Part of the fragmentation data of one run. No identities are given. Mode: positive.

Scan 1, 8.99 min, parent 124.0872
Dominant [70-100%]:
124.090
Major [30-70%]:
123.055
Minor [10-30%]:
123.091

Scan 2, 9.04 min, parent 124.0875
Dominant [70-100%]:
124.089
Trace [0-10%]:
80.053, 82.947, 84.046, 106.025

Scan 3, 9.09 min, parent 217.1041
Dominant [70-100%]:
217.105
Minor [10-30%]:
83.061, 151.937, 160.007, 169.164, 190.986
Trace [0-10%]:
84.040, 169.954, 175.988, 176.955

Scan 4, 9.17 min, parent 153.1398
Dominant [70-100%]:
153.140
Trace [0-10%]:
135.021

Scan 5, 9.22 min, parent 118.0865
Dominant [70-100%]:
118.086
Trace [0-10%]:
94.943

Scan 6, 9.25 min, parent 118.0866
Dominant [70-100%]:
118.086
Minor [10-30%]:
103.065

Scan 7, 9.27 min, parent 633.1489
Dominant [70-100%]:
633.152
Minor [10-30%]:
132.993, 287.004, 357.066
Trace [0-10%]:
87.047, 171.172, 219.188, 226.015, 226.902, 227.057, 286.013, 301.069, 374.735, 413.053, 484.863, 559.646, 596.595, 630.196

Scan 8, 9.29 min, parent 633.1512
Dominant [70-100%]:
633.151
Minor [10-30%]:
161.809, 162.991, 209.031, 225.052, 240.959, 249.113, 252.884, 275.887, 278.849, 356.071, 363.026, 373.107, 445.126, 481.134, 514.663, 630.684, 631.555

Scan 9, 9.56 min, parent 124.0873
Dominant [70-100%]:
124.085
Major [30-70%]:
123.055
Minor [10-30%]:
123.095
Trace [0-10%]:
124.060

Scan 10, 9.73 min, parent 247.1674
Dominant [70-100%]:
124.087, 247.170
Minor [10-30%]:
189.024, 206.988
Trace [0-10%]:
165.110, 166.096, 176.975, 179.001, 186.949, 190.800, 205.148, 206.913, 222.974

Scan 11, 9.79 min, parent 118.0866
Dominant [70-100%]:
118.086
Minor [10-30%]:
94.945

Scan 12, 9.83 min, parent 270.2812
Dominant [70-100%]:
270.280
Minor [10-30%]:
198.048, 268.046
Trace [0-10%]:
85.101, 228.022, 234.144

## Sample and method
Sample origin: Mus musculus
Mass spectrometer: Bruker impact HD (Q-TOF)
Preparation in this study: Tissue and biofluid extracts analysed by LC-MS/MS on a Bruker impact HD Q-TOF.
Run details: time: embryonic day 17.5
Dataset: Maternal and fetal metabolites during MIA (mouse) E17.5
